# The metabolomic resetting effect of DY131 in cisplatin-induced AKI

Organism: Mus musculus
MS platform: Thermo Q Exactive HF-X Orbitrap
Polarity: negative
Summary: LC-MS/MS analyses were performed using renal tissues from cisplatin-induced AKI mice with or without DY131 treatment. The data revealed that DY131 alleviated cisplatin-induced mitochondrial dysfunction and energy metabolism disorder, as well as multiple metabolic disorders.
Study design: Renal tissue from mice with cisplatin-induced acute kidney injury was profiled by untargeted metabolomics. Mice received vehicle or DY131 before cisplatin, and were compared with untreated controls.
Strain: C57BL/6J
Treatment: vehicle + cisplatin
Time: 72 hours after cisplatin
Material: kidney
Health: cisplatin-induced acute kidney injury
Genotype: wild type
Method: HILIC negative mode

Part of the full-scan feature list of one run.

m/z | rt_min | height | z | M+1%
840.577 | 2.82 | 4.0e6 | 1 | 48
788.521 | 2.82 | 3.2e6 | 1 | 48
790.539 | 2.82 | 1.3e6 | 1 | 54
786.507 | 2.82 | 7.9e5 | 1 | 63
766.538 | 2.84 | 6.6e6 | 1 | 44
764.523 | 2.84 | 5.1e6 | 1 | 41
762.507 | 2.85 | 2.8e6 | 1 | 46
842.589 | 2.85 | 2.4e6 | 1 | 55
738.508 | 2.87 | 4.9e6 | 1 | 45
844.608 | 2.87 | 2.1e6 | 1 | 51
507.271 | 2.87 | 1.9e6 | 1 | 34
818.591 | 2.88 | 3.5e6 | 1 | 43
802.594 | 2.88 | 4.6e5 | 1 | 43
816.577 | 2.90 | 7.8e6 | 1 | 45
740.521 | 2.90 | 1.9e6 | 1 | 44
742.538 | 2.90 | 1.0e6 | 1 | 45
790.559 | 2.91 | 7.1e5 | 1 | 44
792.577 | 2.92 | 2.6e6 | 1 | 52
984.591 | 2.92 | 3.3e5 | 1 | 58
243.062 | 2.94 | 8.5e7 | 1 | 9
303.083 | 2.94 | 7.0e6 | 1 | 12
111.019 | 2.94 | 5.5e6 | - | -
119.034 | 2.94 | 1.6e6 | - | -
361.124 | 2.94 | 1.3e6 | 1 | 17
714.506 | 2.94 | 1.3e6 | 1 | 43
328.078 | 2.94 | 1.2e6 | 1 | 12
211.108 | 2.94 | 6.2e5 | - | -
958.577 | 2.94 | 5.1e5 | - | -
181.071 | 2.94 | 4.9e5 | - | -
976.622 | 2.94 | 4.2e5 | 1 | 75
1000.620 | 2.94 | 3.3e5 | 1 | 61
110.024 | 2.95 | 6.0e6 | - | -
487.130 | 2.95 | 4.4e6 | 1 | 21
200.056 | 2.95 | 2.5e6 | - | -
306.057 | 2.95 | 2.0e6 | - | -
152.034 | 2.95 | 1.8e6 | - | -
140.034 | 2.95 | 1.5e6 | - | -
204.066 | 2.95 | 9.0e5 | - | -
122.023 | 2.95 | 7.7e5 | - | -
82.029 | 2.95 | 4.5e5 | - | -
153.029 | 2.95 | 3.5e5 | - | -
124.039 | 2.95 | 2.9e5 | - | -
555.272 | 2.97 | 4.3e5 | - | -
113.023 | 2.97 | 3.9e5 | - | -
217.002 | 2.98 | 1.5e6 | 1 | 6
129.018 | 2.98 | 5.1e5 | - | -
201.024 | 2.98 | 5.1e5 | - | -
208.027 | 2.98 | 4.5e5 | - | -
325.065 | 2.98 | 3.7e5 | - | -
279.038 | 3.00 | 1.5e7 | 1 | 9
245.077 | 3.00 | 1.9e6 | - | -
141.016 | 3.00 | 9.0e5 | - | -
198.113 | 3.00 | 5.1e5 | - | -
509.288 | 3.00 | 4.5e5 | - | -
511.303 | 3.00 | 4.4e5 | - | -
723.478 | 3.00 | 4.0e5 | 2 | 80
200.129 | 3.03 | 1.2e6 | - | -
99.007 | 3.05 | 6.3e5 | - | -
483.273 | 3.05 | 5.1e5 | 1 | 33
283.051 | 3.05 | 3.9e5 | - | -
112.050 | 3.08 | 1.9e6 | - | -
228.993 | 3.08 | 7.9e5 | - | -
326.110 | 3.08 | 4.9e5 | - | -
228.009 | 3.08 | 3.7e5 | - | -
337.123 | 3.08 | 3.3e5 | - | -
226.012 | 3.09 | 1.1e6 | - | -
135.030 | 3.10 | 1.8e8 | 1 | 6
171.007 | 3.10 | 1.8e7 | 1 | 5
92.024 | 3.10 | 4.8e6 | - | -
302.066 | 3.12 | 4.5e7 | 1 | 10
166.017 | 3.12 | 1.5e7 | 1 | 4
226.995 | 3.12 | 2.7e6 | - | -
270.170 | 3.12 | 1.4e6 | - | -
142.997 | 3.12 | 1.2e6 | - | -
215.013 | 3.12 | 8.4e5 | - | -
148.027 | 3.12 | 7.8e5 | - | -
208.985 | 3.12 | 5.0e5 | - | -
134.600 | 3.12 | 4.6e5 | - | -
329.085 | 3.12 | 3.6e5 | - | -
148.862 | 3.12 | 3.3e5 | - | -
152.001 | 3.13 | 1.1e7 | 1 | 4
134.046 | 3.13 | 7.7e6 | - | -
94.924 | 3.13 | 1.2e6 | - | -
110.898 | 3.13 | 4.9e5 | - | -
229.047 | 3.15 | 4.0e6 | 1 | 11
213.016 | 3.15 | 2.5e6 | - | -
92.927 | 3.15 | 1.9e6 | - | -
146.866 | 3.15 | 1.0e6 | - | -
144.869 | 3.15 | 9.1e5 | - | -
272.186 | 3.15 | 8.8e5 | - | -
170.023 | 3.15 | 7.7e5 | - | -
108.901 | 3.15 | 7.0e5 | - | -
130.888 | 3.15 | 3.7e5 | - | -
128.891 | 3.15 | 3.6e5 | - | -
214.107 | 3.16 | 3.7e5 | - | -
140.975 | 3.21 | 5.0e5 | - | -
173.985 | 3.22 | 1.5e6 | - | -
129.996 | 3.22 | 7.0e5 | - | -
221.029 | 3.24 | 1.1e6 | - | -
222.026 | 3.24 | 9.7e5 | - | -
196.027 | 3.24 | 9.5e5 | - | -
186.112 | 3.24 | 6.4e5 | - | -
329.190 | 3.25 | 1.1e6 | 1 | 15
184.097 | 3.25 | 1.1e6 | - | -
117.018 | 3.25 | 9.0e5 | - | -
228.993 | 3.25 | 5.7e5 | - | -
737.536 | 3.27 | 6.5e5 | 1 | 50
190.053 | 3.27 | 4.2e5 | - | -
592.363 | 3.30 | 6.5e5 | 2 | 70
208.027 | 3.30 | 6.2e5 | - | -
181.035 | 3.30 | 4.5e5 | - | -
98.023 | 3.32 | 4.3e7 | 1 | 4
244.154 | 3.33 | 1.9e6 | 1 | 13
761.581 | 3.33 | 1.2e6 | 1 | 45
155.000 | 3.33 | 8.4e5 | - | -
202.107 | 3.33 | 5.9e5 | - | -
162.022 | 3.33 | 4.9e5 | - | -
759.566 | 3.33 | 4.5e5 | - | -
246.080 | 3.33 | 3.1e5 | - | -
111.019 | 3.35 | 2.8e6 | - | -
217.002 | 3.35 | 1.3e6 | - | -
87.007 | 3.35 | 9.2e5 | - | -
141.016 | 3.35 | 8.8e5 | - | -
201.024 | 3.35 | 4.8e5 | - | -
245.012 | 3.35 | 4.2e5 | - | -
94.980 | 3.35 | 3.2e5 | - | -
137.985 | 3.36 | 9.0e5 | - | -
113.023 | 3.36 | 4.1e5 | - | -
869.676 | 3.38 | 4.3e5 | 1 | 59
871.690 | 3.38 | 4.1e5 | 1 | 62
172.097 | 3.39 | 1.2e7 | 1 | 8
330.141 | 3.41 | 9.2e5 | - | -
258.991 | 3.41 | 5.2e5 | - | -
196.047 | 3.41 | 5.1e5 | - | -
114.030 | 3.42 | 1.4e7 | - | -
97.003 | 3.42 | 8.7e6 | - | -
193.012 | 3.42 | 2.2e6 | - | -
140.009 | 3.42 | 1.7e6 | - | -
337.062 | 3.42 | 1.4e6 | - | -
195.010 | 3.42 | 8.3e5 | - | -
256.068 | 3.42 | 7.4e5 | - | -
300.039 | 3.42 | 7.0e5 | - | -
413.048 | 3.42 | 4.6e5 | - | -
95.951 | 3.42 | 4.3e5 | - | -
353.036 | 3.42 | 3.9e5 | - | -
157.035 | 3.44 | 1.4e8 | 1 | 5
315.081 | 3.44 | 2.3e6 | - | -
162.041 | 3.44 | 1.1e6 | - | -
135.970 | 3.44 | 9.1e5 | - | -
220.032 | 3.44 | 5.3e5 | - | -
112.954 | 3.44 | 3.4e5 | - | -
103.039 | 3.45 | 1.2e7 | 1 | 4
210.043 | 3.45 | 7.8e6 | - | -
859.603 | 3.45 | 1.1e6 | 1 | 44
204.066 | 3.45 | 4.8e5 | - | -
212.039 | 3.45 | 4.4e5 | - | -
115.002 | 3.45 | 3.0e5 | - | -
164.057 | 3.45 | 3.0e5 | - | -
188.034 | 3.47 | 4.9e6 | 1 | 10
144.044 | 3.47 | 3.4e6 | 1 | 6
350.110 | 3.47 | 8.8e5 | - | -
857.587 | 3.47 | 3.2e5 | 1 | 45
192.066 | 3.48 | 1.3e7 | - | -
761.581 | 3.48 | 4.6e6 | 1 | 40
687.543 | 3.48 | 3.2e5 | 1 | 46
170.081 | 3.50 | 3.1e6 | 1 | 10
759.566 | 3.50 | 1.6e6 | 1 | 46
737.536 | 3.50 | 3.3e5 | - | -
232.975 | 3.51 | 6.0e5 | - | -
139.983 | 3.53 | 7.5e6 | - | -
181.050 | 3.53 | 6.8e5 | - | -
141.979 | 3.53 | 6.5e5 | - | -
248.096 | 3.53 | 3.1e5 | - | -
283.986 | 3.54 | 3.6e6 | 1 | 12
129.018 | 3.54 | 8.9e5 | - | -
204.029 | 3.54 | 7.0e5 | - | -
626.346 | 3.54 | 6.7e5 | 1 | 37
160.039 | 3.54 | 5.4e5 | - | -
602.347 | 3.56 | 5.8e5 | 1 | 41
178.050 | 3.57 | 1.1e6 | - | -
163.060 | 3.57 | 3.1e5 | - | -
101.023 | 3.59 | 3.3e6 | 1 | 5
223.081 | 3.59 | 1.2e6 | - | -
909.550 | 3.59 | 1.0e6 | 1 | 55
183.081 | 3.59 | 9.6e5 | - | -
179.045 | 3.59 | 3.8e5 | - | -
885.550 | 3.60 | 7.3e6 | 1 | 51
216.123 | 3.60 | 2.0e6 | - | -
883.531 | 3.60 | 1.9e6 | 1 | 47
172.097 | 3.60 | 1.2e6 | - | -
464.314 | 3.60 | 3.2e5 | 1 | 32
115.039 | 3.62 | 2.1e6 | - | -
578.345 | 3.62 | 1.3e6 | 1 | 35
462.298 | 3.62 | 7.9e5 | 1 | 20
881.519 | 3.62 | 7.4e5 | 1 | 58
524.279 | 3.62 | 4.2e5 | 1 | 31
500.277 | 3.63 | 1.0e6 | 1 | 27
117.055 | 3.63 | 6.3e5 | - | -
158.081 | 3.65 | 1.8e7 | 1 | 7
186.076 | 3.65 | 1.5e6 | - | -
857.519 | 3.65 | 1.0e6 | 1 | 54
834.527 | 3.65 | 7.0e5 | - | -
810.530 | 3.66 | 3.9e6 | 1 | 44
859.532 | 3.66 | 6.7e5 | 1 | 50
436.282 | 3.66 | 5.8e5 | 1 | 24
808.515 | 3.66 | 5.0e5 | 1 | 54
806.495 | 3.66 | 3.2e5 | 1 | 35
582.377 | 3.68 | 8.1e6 | 1 | 30
508.340 | 3.68 | 1.6e6 | 1 | 26
782.498 | 3.68 | 9.5e5 | 1 | 44
861.549 | 3.68 | 6.6e5 | 1 | 53
190.053 | 3.68 | 4.7e5 | - | -
214.107 | 3.69 | 1.6e6 | 1 | 11
580.361 | 3.69 | 1.1e6 | 1 | 29
835.532 | 3.69 | 3.6e5 | - | -
578.345 | 3.71 | 6.3e5 | - | -
833.519 | 3.71 | 4.9e5 | - | -
156.066 | 3.72 | 1.5e7 | 1 | 7
786.528 | 3.72 | 5.0e5 | 1 | 43
554.346 | 3.74 | 1.6e7 | 1 | 29
480.310 | 3.74 | 5.3e6 | 1 | 26
255.232 | 3.74 | 5.6e5 | 1 | 17
593.355 | 3.74 | 2.9e5 | 1 | 39
500.277 | 3.75 | 3.6e5 | - | -
212.092 | 3.77 | 3.7e5 | - | -
478.293 | 3.78 | 1.8e6 | 1 | 22
540.367 | 3.78 | 1.5e6 | 1 | 29
162.022 | 3.80 | 3.4e6 | 1 | 7
466.331 | 3.80 | 5.5e5 | 1 | 20
452.278 | 3.83 | 2.7e6 | 1 | 24
464.313 | 3.83 | 8.5e5 | 1 | 24
115.002 | 3.83 | 4.6e5 | - | -
112.039 | 3.84 | 1.5e6 | - | -
438.298 | 3.87 | 1.7e6 | 1 | 26
142.050 | 3.87 | 1.6e6 | - | -
144.065 | 3.92 | 1.3e7 | 1 | 7
322.949 | 3.92 | 2.2e6 | - | -
324.946 | 3.92 | 2.1e6 | - | -
326.943 | 3.92 | 6.5e5 | - | -
286.972 | 3.92 | 4.5e5 | - | -
159.029 | 3.92 | 3.9e5 | - | -
210.016 | 3.92 | 3.5e5 | - | -
151.025 | 3.94 | 1.7e7 | 1 | 5
231.991 | 3.95 | 1.5e6 | - | -
557.135 | 3.95 | 3.0e5 | - | -
267.073 | 3.97 | 7.2e7 | 1 | 11
535.154 | 3.97 | 2.9e6 | 1 | 22
135.030 | 3.97 | 2.7e6 | - | -
330.069 | 3.97 | 6.4e5 | - | -
803.234 | 3.97 | 3.1e5 | - | -
303.049 | 3.97 | 2.9e5 | - | -
283.081 | 4.00 | 1.2e6 | - | -
357.105 | 4.00 | 6.3e5 | - | -
89.023 | 4.03 | 2.0e8 | 1 | 4
142.050 | 4.03 | 8.1e6 | 1 | 7
187.041 | 4.03 | 4.8e6 | - | -
221.012 | 4.03 | 1.4e6 | - | -
186.044 | 4.03 | 1.1e6 | - | -
87.007 | 4.03 | 6.8e5 | - | -
179.055 | 4.03 | 6.0e5 | - | -
89.255 | 4.03 | 5.0e5 | - | -
92.033 | 4.03 | 3.7e5 | - | -
230.996 | 4.04 | 6.1e5 | - | -
88.792 | 4.04 | 5.4e5 | - | -
188.092 | 4.07 | 3.6e6 | 1 | 8
116.034 | 4.07 | 3.3e5 | - | -
103.039 | 4.12 | 6.2e7 | 1 | 4
201.056 | 4.12 | 9.8e5 | - | -
100.021 | 4.16 | 7.1e5 | - | -
144.011 | 4.16 | 3.7e5 | - | -
151.060 | 4.21 | 7.1e5 | - | -
261.007 | 4.26 | 9.2e5 | - | -
132.011 | 4.27 | 2.2e6 | - | -
230.996 | 4.29 | 1.4e7 | 1 | 8
119.034 | 4.30 | 3.1e6 | 1 | 4
101.023 | 4.30 | 2.9e6 | 1 | 5
246.991 | 4.32 | 7.2e5 | - | -
115.039 | 4.33 | 5.2e5 | - | -
261.007 | 4.35 | 1.2e6 | 1 | 11
243.062 | 4.40 | 2.2e6 | 1 | 9
153.029 | 4.40 | 3.6e5 | - | -
186.076 | 4.41 | 1.7e6 | 1 | 8
619.288 | 4.41 | 9.6e5 | 1 | 29
155.045 | 4.41 | 6.1e5 | 1 | 7
114.935 | 4.44 | 4.4e5 | - | -
230.996 | 4.46 | 1.1e6 | - | -
175.983 | 4.46 | 6.1e5 | - | -
524.298 | 4.47 | 8.9e5 | 1 | 29
341.083 | 4.54 | 2.0e6 | 1 | 10
278.088 | 4.54 | 8.8e5 | 1 | 10
314.064 | 4.54 | 6.3e5 | 1 | 12
260.077 | 4.54 | 3.7e5 | - | -
599.319 | 4.55 | 8.5e5 | 1 | 30
283.077 | 4.60 | 3.2e5 | - | -
164.070 | 4.74 | 5.8e6 | 1 | 10
152.995 | 4.77 | 1.9e7 | 1 | 3
432.090 | 4.77 | 1.0e6 | 1 | 12
135.970 | 4.77 | 6.7e5 | - | -
122.975 | 4.77 | 3.3e5 | - | -
282.084 | 4.78 | 2.5e6 | - | -
203.082 | 4.78 | 6.2e5 | - | -
341.083 | 4.80 | 9.5e5 | - | -
218.102 | 4.81 | 1.3e6 | 1 | 11
130.086 | 4.83 | 2.3e7 | 1 | 7
133.105 | 4.83 | 1.6e6 | - | -
278.088 | 4.83 | 7.9e5 | - | -
364.281 | 4.84 | 3.2e5 | - | -
222.134 | 4.86 | 1.0e7 | 1 | 9
293.208 | 4.86 | 6.7e5 | - | -
224.165 | 4.86 | 5.0e5 | - | -
152.995 | 4.90 | 5.2e6 | 1 | 3
176.092 | 4.90 | 6.1e5 | - | -
188.092 | 4.92 | 1.5e6 | 1 | 8
182.031 | 4.98 | 9.4e5 | 1 | 5
226.083 | 5.03 | 4.8e5 | 1 | 14
160.060 | 5.09 | 5.0e6 | 1 | 7
116.034 | 5.09 | 1.7e6 | - | -
232.118 | 5.09 | 3.6e5 | - | -
158.045 | 5.09 | 3.3e5 | - | -
142.050 | 5.09 | 2.9e5 | - | -
217.002 | 5.14 | 1.7e6 | 1 | 7
182.031 | 5.14 | 1.0e6 | 1 | 5
201.024 | 5.14 | 5.6e5 | 1 | 12
148.043 | 5.15 | 1.2e6 | 1 | 5
115.002 | 5.15 | 3.9e5 | - | -
135.970 | 5.17 | 5.1e5 | - | -
128.034 | 5.23 | 1.9e6 | - | -
215.032 | 5.23 | 1.4e6 | 1 | 6
242.051 | 5.23 | 9.8e5 | - | -
160.060 | 5.23 | 6.9e5 | - | -
235.082 | 5.26 | 2.6e6 | 1 | 11
124.006 | 5.29 | 1.4e8 | 1 | 2
249.022 | 5.29 | 5.6e6 | - | -
79.956 | 5.29 | 2.2e6 | - | -
499.051 | 5.29 | 5.8e5 | - | -
251.018 | 5.29 | 4.3e5 | - | -
874.094 | 5.29 | 3.0e5 | - | -
304.070 | 5.31 | 4.2e5 | - | -
185.021 | 5.32 | 4.3e6 | 1 | 3
404.192 | 5.34 | 7.8e5 | - | -
146.045 | 5.34 | 5.9e5 | - | -
114.935 | 5.35 | 3.5e5 | - | -
128.034 | 5.37 | 4.6e7 | 1 | 6
308.098 | 5.38 | 2.6e6 | 1 | 13
367.104 | 5.38 | 5.0e5 | 1 | 14
116.070 | 5.40 | 9.5e6 | - | -
179.055 | 5.40 | 2.0e6 | - | -
239.077 | 5.40 | 7.2e5 | - | -
215.032 | 5.41 | 1.3e6 | 1 | 7
113.023 | 5.41 | 9.2e5 | - | -
242.051 | 5.41 | 7.6e5 | - | -
161.045 | 5.41 | 3.4e5 | - | -
180.066 | 5.44 | 1.4e6 | 1 | 8
117.018 | 5.47 | 3.1e5 | - | -
146.045 | 5.51 | 5.0e5 | - | -
114.055 | 5.54 | 4.0e6 | - | -
135.029 | 5.54 | 1.2e6 | - | -
134.046 | 5.57 | 1.9e6 | - | -
187.071 | 5.57 | 1.2e6 | - | -
212.032 | 5.57 | 3.5e5 | - | -
156.990 | 5.61 | 1.1e8 | 1 | 5
744.851 | 5.61 | 6.2e5 | - | -
142.974 | 5.61 | 4.2e5 | - | -
352.945 | 5.63 | 9.5e6 | 1 | 10
254.968 | 5.63 | 6.6e6 | 1 | 6
450.921 | 5.63 | 5.6e6 | 1 | 12
548.899 | 5.63 | 2.5e6 | 1 | 10
646.875 | 5.63 | 1.5e6 | 1 | 13
408.911 | 5.63 | 5.5e5 | - | -
310.934 | 5.63 | 5.0e5 | - | -
746.853 | 5.63 | 4.1e5 | - | -
686.809 | 5.63 | 3.7e5 | - | -
506.888 | 5.63 | 3.4e5 | - | -
842.830 | 5.63 | 3.3e5 | - | -
784.786 | 5.63 | 3.0e5 | - | -
134.046 | 5.67 | 2.2e6 | - | -
224.165 | 5.69 | 5.5e5 | - | -
102.055 | 5.78 | 1.0e6 | - | -
179.055 | 5.81 | 3.2e5 | - | -
135.029 | 5.83 | 2.4e6 | - | -
187.096 | 5.86 | 7.7e5 | 1 | 10
171.102 | 5.88 | 8.2e5 | 1 | 10
99.007 | 5.89 | 3.2e5 | - | -
193.985 | 6.00 | 1.1e6 | - | -
131.034 | 6.00 | 5.3e5 | 1 | 5
172.024 | 6.02 | 3.4e5 | - | -
108.011 | 6.07 | 5.3e5 | - | -
294.029 | 6.07 | 4.3e5 | 1 | 9
103.002 | 6.11 | 1.6e6 | 1 | 3
135.970 | 6.11 | 4.3e5 | - | -
245.042 | 6.13 | 2.7e6 | - | -
220.082 | 6.13 | 3.1e5 | - | -
179.055 | 6.14 | 4.9e5 | - | -
88.039 | 6.16 | 2.0e7 | - | -
212.065 | 6.17 | 1.0e7 | - | -
130.061 | 6.17 | 8.7e6 | - | -
283.113 | 6.17 | 3.2e6 | - | -
170.042 | 6.17 | 2.4e6 | - | -
294.068 | 6.17 | 1.9e6 | - | -
112.050 | 6.17 | 7.8e5 | - | -
